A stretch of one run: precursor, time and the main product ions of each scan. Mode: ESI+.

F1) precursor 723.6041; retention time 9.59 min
184.0728 : 6
185.0775 : 1
337.2730 : 1
720.5810 : 1
723.6044 : 100

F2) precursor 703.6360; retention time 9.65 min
184.0736 : 8
355.2996 : 2
384.3271 : 12
385.3290 : 3
401.3530 : 5
418.3553 : 2
665.6033 : 4
666.6003 : 2
682.5902 : 2
703.6353 : 100

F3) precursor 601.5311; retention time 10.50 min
557.5061 : 4
601.5283 : 100

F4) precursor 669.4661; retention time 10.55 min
184.0737 : 6
283.2618 : 9
311.2922 : 7
386.3395 : 7
669.4660 : 100

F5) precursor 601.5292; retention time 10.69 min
601.5297 : 100

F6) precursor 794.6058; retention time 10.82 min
146.9812 : 27
184.0729 : 100
185.0758 : 9
591.5361 : 7
613.5209 : 10
735.5278 : 19
736.5371 : 13
737.5120 : 11
792.5956 : 7
794.6035 : 19

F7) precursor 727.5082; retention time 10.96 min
184.0736 : 7
307.3002 : 10
337.2725 : 9
339.2906 : 47
340.2971 : 4
392.2933 : 6
685.4418 : 13
686.4387 : 5
727.5080 : 100

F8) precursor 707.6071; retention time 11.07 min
705.5914 : 1
707.6087 : 100

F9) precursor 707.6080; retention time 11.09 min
705.4532 : 1
705.5994 : 10
707.6076 : 100

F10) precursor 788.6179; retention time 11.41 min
146.9830 : 2
184.0730 : 100
185.0748 : 7
733.5069 : 3
785.5543 : 14
786.0524 : 13
786.5569 : 6
786.6011 : 5
787.0553 : 3
788.6188 : 8

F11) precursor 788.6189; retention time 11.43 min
146.9796 : 4
184.0731 : 100
185.0751 : 5
733.5181 : 5
785.5553 : 17
786.0548 : 12
786.5573 : 10
787.0544 : 2
788.6152 : 6

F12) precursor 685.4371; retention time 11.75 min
684.4378 : 1
685.2309 : 1
685.4376 : 100
685.5812 : 1

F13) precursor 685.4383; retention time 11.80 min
685.4384 : 100

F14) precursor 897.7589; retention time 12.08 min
321.2390 : 6
577.5225 : 3
603.5370 : 2
613.4776 : 2
615.4972 : 8
616.5068 : 2
827.6996 : 2
895.7381 : 20
897.7534 : 100

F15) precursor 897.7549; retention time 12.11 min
319.2167 : 2
321.2383 : 3
577.5286 : 2
615.5010 : 5
616.5022 : 3
641.5153 : 3
827.7175 : 2
829.7206 : 2
895.7501 : 16
897.7542 : 100

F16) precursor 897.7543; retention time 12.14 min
319.2249 : 3
321.2408 : 6
615.4975 : 10
616.4932 : 3
641.4999 : 3
642.5119 : 2
827.7121 : 2
894.7598 : 2
895.7405 : 16
897.7579 : 100

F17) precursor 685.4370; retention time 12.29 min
685.4406 : 100

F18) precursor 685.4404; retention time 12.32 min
685.4379 : 100

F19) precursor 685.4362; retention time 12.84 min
683.4371 : 5
685.4359 : 100

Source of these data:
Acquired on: maXis
Run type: blank
Method: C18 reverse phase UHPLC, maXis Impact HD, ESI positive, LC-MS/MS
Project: GFOP - Food - Italy - Italy plate1
MassIVE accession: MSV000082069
